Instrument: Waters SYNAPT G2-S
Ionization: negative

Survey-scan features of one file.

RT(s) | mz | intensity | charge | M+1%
118 | 181.050 | 1.7e4 | 1 | 11
118 | 187.007 | 1.4e4 | - | -
119 | 274.093 | 1.6e4 | - | -
119 | 304.050 | 8.5e3 | - | -
120 | 279.102 | 1.6e5 | - | -
120 | 144.045 | 3.7e4 | 1 | 10
120 | 324.073 | 2.3e4 | 1 | 16
120 | 303.018 | 1.7e4 | 1 | 13
120 | 227.997 | 1.6e4 | - | -
120 | 223.062 | 1.2e4 | - | -
120 | 372.094 | 1.0e4 | - | -
120 | 188.035 | 9.8e3 | - | -
120 | 306.102 | 7.4e3 | 1 | 26
121 | 433.115 | 4.6e4 | 1 | 19
121 | 379.034 | 1.7e4 | - | -
121 | 230.013 | 8.1e3 | - | -
121 | 137.024 | 7.9e3 | - | -
121 | 313.057 | 6.6e3 | - | -
121 | 380.063 | 6.2e3 | 1 | 17
123 | 247.028 | 2.1e5 | 1 | 7
123 | 261.008 | 1.7e5 | 1 | 8
123 | 163.040 | 7.4e4 | 1 | 8
123 | 285.062 | 4.7e4 | 1 | 11
123 | 167.071 | 1.9e4 | - | -
123 | 278.107 | 1.4e4 | - | -
123 | 119.050 | 1.2e4 | - | -
123 | 212.003 | 7.4e3 | - | -
123 | 621.112 | 6.3e3 | 1 | 32
124 | 172.991 | 1.2e6 | 1 | 5
124 | 273.008 | 4.2e5 | 1 | 8
124 | 193.050 | 9.2e4 | 1 | 8
124 | 242.049 | 3.3e4 | - | -
124 | 134.037 | 8.7e3 | - | -
124 | 178.027 | 7.7e3 | - | -
124 | 350.129 | 6.3e3 | 1 | 20
124 | 497.077 | 5.8e3 | - | -
125 | 336.073 | 1.3e5 | 1 | 12
125 | 258.992 | 1.2e5 | 1 | 8
125 | 275.023 | 1.1e5 | 1 | 8
125 | 272.060 | 6.9e4 | - | -
125 | 179.035 | 2.8e4 | - | -
125 | 204.981 | 1.9e4 | - | -
125 | 175.025 | 1.5e4 | 1 | 7
125 | 233.013 | 1.1e4 | - | -
125 | 135.045 | 1.1e4 | 1 | 9
125 | 293.016 | 9.5e3 | 1 | 14
125 | 333.029 | 9.1e3 | - | -
125 | 113.024 | 8.5e3 | 1 | 7
125 | 270.992 | 8.3e3 | - | -
125 | 292.086 | 6.0e3 | - | -
126 | 188.986 | 7.9e5 | 1 | 5
126 | 109.029 | 8.5e4 | 1 | 5
126 | 341.089 | 3.4e4 | 1 | 16
126 | 293.124 | 1.2e4 | 1 | 11
126 | 525.036 | 6.9e3 | 1 | 34
127 | 313.087 | 4.8e4 | - | -
127 | 239.997 | 4.5e4 | 1 | 9
127 | 158.082 | 3.2e4 | 1 | 8
127 | 160.040 | 3.1e4 | 1 | 9
127 | 175.061 | 2.7e4 | - | -
127 | 206.046 | 9.7e3 | - | -
127 | 162.056 | 7.8e3 | - | -
128 | 245.013 | 3.7e6 | 1 | 9
128 | 165.056 | 9.2e4 | 1 | 7
128 | 203.002 | 2.7e4 | - | -
128 | 121.066 | 1.8e4 | - | -
128 | 269.067 | 1.4e4 | - | -
128 | 455.070 | 1.4e4 | - | -
128 | 218.997 | 9.6e3 | - | -
128 | 153.019 | 6.6e3 | - | -
128 | 119.050 | 6.0e3 | 1 | 8
129 | 261.008 | 7.2e4 | 1 | 8
129 | 294.102 | 2.1e4 | - | -
129 | 291.102 | 1.8e4 | - | -
129 | 433.115 | 1.5e4 | - | -
130 | 443.168 | 2.0e4 | 1 | 23
130 | 689.189 | 7.5e3 | - | -
131 | 212.002 | 2.8e6 | 1 | 7
131 | 305.070 | 7.2e4 | 1 | 10
131 | 242.997 | 4.6e4 | 1 | 8
131 | 387.167 | 4.6e4 | 1 | 16
131 | 215.002 | 3.2e4 | 1 | 11
131 | 252.088 | 1.6e4 | 1 | 13
131 | 132.045 | 1.4e4 | 1 | 9
131 | 446.995 | 1.2e4 | 1 | 19
131 | 600.177 | 1.1e4 | 1 | 29
132 | 308.099 | 4.9e4 | 1 | 10
132 | 158.082 | 1.2e4 | - | -
132 | 676.100 | 1.0e4 | - | -
134 | 273.008 | 4.9e4 | 1 | 10
134 | 234.081 | 1.5e4 | - | -
134 | 485.114 | 1.1e4 | - | -
134 | 341.089 | 1.1e4 | - | -
134 | 261.089 | 1.0e4 | - | -
134 | 363.167 | 8.1e3 | - | -
134 | 463.089 | 5.5e3 | - | -
135 | 338.089 | 9.6e4 | - | -
135 | 401.157 | 6.6e4 | - | -
135 | 389.183 | 7.7e3 | - | -
135 | 193.035 | 6.9e3 | - | -
135 | 246.992 | 6.0e3 | - | -
136 | 172.991 | 1.7e5 | 1 | 5
137 | 364.141 | 6.4e4 | - | -
137 | 269.115 | 5.5e4 | - | -
137 | 242.013 | 4.3e4 | 1 | 10
137 | 399.167 | 2.7e4 | 1 | 20
137 | 162.056 | 1.5e4 | 1 | 10
137 | 402.180 | 1.3e4 | - | -
137 | 287.126 | 8.9e3 | - | -
137 | 379.092 | 6.3e3 | - | -
138 | 178.051 | 7.2e5 | 1 | 7
138 | 429.084 | 2.7e5 | 1 | 18
138 | 404.194 | 2.2e5 | - | -
138 | 134.061 | 1.3e5 | 1 | 7
138 | 253.051 | 1.1e5 | 1 | 12
138 | 319.140 | 5.3e4 | 1 | 12
138 | 175.025 | 2.0e4 | 1 | 6
138 | 222.081 | 2.0e4 | - | -
138 | 353.035 | 1.5e4 | 1 | 11
138 | 415.162 | 1.4e4 | 1 | 19
138 | 113.024 | 1.0e4 | 1 | 5
138 | 254.104 | 7.4e3 | - | -
139 | 287.024 | 2.9e4 | 1 | 9
139 | 289.039 | 1.2e4 | - | -
140 | 295.131 | 4.0e5 | 1 | 11
140 | 401.183 | 7.5e4 | 1 | 16
140 | 332.082 | 4.1e4 | 1 | 12
140 | 253.119 | 8.0e3 | - | -
140 | 273.092 | 6.2e3 | 1 | 15
140 | 417.178 | 5.3e3 | 1 | 16
141 | 387.167 | 4.3e4 | - | -
141 | 459.095 | 3.7e4 | 1 | 20
141 | 164.072 | 1.5e4 | 1 | 8
141 | 129.055 | 9.2e3 | - | -
141 | 283.061 | 9.0e3 | - | -
141 | 449.110 | 5.4e3 | 1 | 26
142 | 348.088 | 3.5e5 | 1 | 11
142 | 708.132 | 3.2e4 | 1 | 30
142 | 495.121 | 3.0e4 | 1 | 22
142 | 741.141 | 1.2e4 | - | -
142 | 236.060 | 9.7e3 | - | -
142 | 593.089 | 7.8e3 | - | -
142 | 211.061 | 5.9e3 | - | -
143 | 371.135 | 7.3e4 | 1 | 15
143 | 337.040 | 2.1e4 | 1 | 15
143 | 447.157 | 1.3e4 | - | -
143 | 483.098 | 1.2e4 | 1 | 22
143 | 213.077 | 1.1e4 | - | -
145 | 404.194 | 3.2e5 | - | -
145 | 256.065 | 1.7e4 | - | -
145 | 403.199 | 1.1e4 | - | -
145 | 259.029 | 7.2e3 | - | -
146 | 301.141 | 9.6e3 | - | -
146 | 279.018 | 6.3e3 | - | -
146 | 347.136 | 5.9e3 | 1 | 20
147 | 221.046 | 7.9e3 | - | -
147 | 180.067 | 5.8e3 | - | -
148 | 212.003 | 4.3e5 | 1 | 7
148 | 218.997 | 4.0e4 | 1 | 7
148 | 250.073 | 2.8e4 | - | -
148 | 293.016 | 2.3e4 | 1 | 11
148 | 132.030 | 6.5e3 | - | -
148 | 295.131 | 6.4e3 | - | -
148 | 446.995 | 5.3e3 | 1 | 21
150 | 299.078 | 2.5e4 | 1 | 13
151 | 644.111 | 1.8e4 | 1 | 30
151 | 121.029 | 8.7e3 | - | -
151 | 175.025 | 6.7e3 | 1 | 8
152 | 431.100 | 1.5e5 | 1 | 16
152 | 253.036 | 2.1e4 | - | -
152 | 863.209 | 1.9e4 | - | -
152 | 435.142 | 1.5e4 | - | -
152 | 172.098 | 1.3e4 | - | -
152 | 255.066 | 1.1e4 | 1 | 15
152 | 130.998 | 8.6e3 | - | -
152 | 190.051 | 6.5e3 | - | -
152 | 130.087 | 6.5e3 | - | -
152 | 103.003 | 6.3e3 | - | -
152 | 146.061 | 6.0e3 | - | -
153 | 293.064 | 5.5e4 | 1 | 9
153 | 192.067 | 5.4e4 | - | -
153 | 307.140 | 5.4e4 | 1 | 11
153 | 416.194 | 1.2e4 | 1 | 21
153 | 225.113 | 8.9e3 | - | -
153 | 535.184 | 6.3e3 | - | -
153 | 404.196 | 6.0e3 | - | -
154 | 203.002 | 1.8e5 | 1 | 6
154 | 224.093 | 2.3e4 | - | -
154 | 123.045 | 1.4e4 | 1 | 7
154 | 319.140 | 1.4e4 | - | -
154 | 403.198 | 1.1e4 | - | -
157 | 335.125 | 5.7e3 | - | -
158 | 418.209 | 4.9e4 | 1 | 18
159 | 429.084 | 2.6e4 | 1 | 21
159 | 163.040 | 1.3e4 | 1 | 10
159 | 119.050 | 9.3e3 | - | -
159 | 252.051 | 7.7e3 | - | -
160 | 295.130 | 3.5e4 | 1 | 15
160 | 399.167 | 9.7e3 | 1 | 21
160 | 405.214 | 5.4e3 | 1 | 15
